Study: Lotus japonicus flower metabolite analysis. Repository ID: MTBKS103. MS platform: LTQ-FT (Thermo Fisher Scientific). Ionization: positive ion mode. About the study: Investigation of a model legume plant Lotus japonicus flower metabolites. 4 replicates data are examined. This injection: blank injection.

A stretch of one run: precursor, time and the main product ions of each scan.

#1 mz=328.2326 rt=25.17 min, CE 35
[283.147, 100] | [284.161, 12]

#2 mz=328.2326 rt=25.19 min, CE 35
[283.120, 100] | [284.117, 12]

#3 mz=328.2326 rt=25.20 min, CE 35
[283.174, 100] | [284.233, 12]

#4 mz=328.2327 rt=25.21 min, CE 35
[283.133, 100] | [284.121, 11]

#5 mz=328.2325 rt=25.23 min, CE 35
[283.158, 100] | [284.179, 12]

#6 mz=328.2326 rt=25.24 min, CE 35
[283.176, 100] | [284.257, 12]

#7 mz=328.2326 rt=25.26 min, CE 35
[177.128, 1] | [283.103, 100] | [284.184, 13]

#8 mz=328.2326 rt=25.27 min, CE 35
[283.148, 100] | [284.249, 12]

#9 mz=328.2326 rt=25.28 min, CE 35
[283.114, 100] | [284.123, 12]

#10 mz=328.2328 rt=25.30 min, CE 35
[283.191, 100] | [284.280, 12]

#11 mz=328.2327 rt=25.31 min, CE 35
[283.116, 100] | [284.196, 11]

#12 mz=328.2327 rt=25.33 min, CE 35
[133.169, 1] | [177.075, 1] | [283.160, 100] | [284.261, 10]

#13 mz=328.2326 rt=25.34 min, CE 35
[133.231, 1] | [177.080, 1] | [283.182, 100] | [284.134, 11]

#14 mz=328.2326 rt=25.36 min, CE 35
[133.140, 1] | [177.136, 1] | [283.171, 100] | [284.264, 13]

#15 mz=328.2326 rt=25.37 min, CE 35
[133.182, 2] | [177.110, 1] | [283.153, 100] | [284.194, 12]

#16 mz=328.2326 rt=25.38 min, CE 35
[133.136, 2] | [177.129, 1] | [283.161, 100] | [284.293, 11]

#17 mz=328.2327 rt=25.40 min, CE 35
[133.124, 2] | [177.043, 1] | [283.187, 100] | [284.185, 12]

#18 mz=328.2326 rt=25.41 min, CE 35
[133.174, 2] | [177.128, 1] | [283.150, 100] | [284.159, 12]

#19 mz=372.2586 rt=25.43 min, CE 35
[133.166, 2] | [221.095, 1] | [327.208, 100] | [328.274, 13]

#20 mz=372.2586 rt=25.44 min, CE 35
[327.225, 100] | [328.208, 12]

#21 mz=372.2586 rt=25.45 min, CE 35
[177.164, 1] | [309.033, 1] | [327.181, 100] | [328.277, 13]

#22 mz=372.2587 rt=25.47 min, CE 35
[309.131, 1] | [327.149, 100] | [328.296, 13]

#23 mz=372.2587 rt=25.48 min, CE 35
[133.097, 2] | [221.063, 1] | [327.160, 100] | [328.266, 14]

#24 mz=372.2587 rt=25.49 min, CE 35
[177.046, 1] | [221.138, 1] | [327.173, 100] | [328.186, 14]

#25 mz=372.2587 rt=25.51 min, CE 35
[133.118, 3] | [177.092, 1] | [221.169, 1] | [309.182, 1] | [327.145, 100] | [328.281, 14]

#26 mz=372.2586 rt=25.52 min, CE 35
[133.161, 2] | [221.020, 1] | [327.173, 100] | [328.206, 15]

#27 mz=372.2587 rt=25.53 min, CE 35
[177.174, 1] | [327.181, 100] | [328.284, 14]

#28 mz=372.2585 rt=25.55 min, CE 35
[133.110, 2] | [327.153, 100] | [328.292, 12]

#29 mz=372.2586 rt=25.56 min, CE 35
[177.085, 1] | [220.990, 1] | [327.175, 100] | [328.255, 14]

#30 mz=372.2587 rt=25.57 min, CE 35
[133.119, 2] | [177.136, 1] | [309.041, 1] | [327.184, 100] | [328.289, 12]
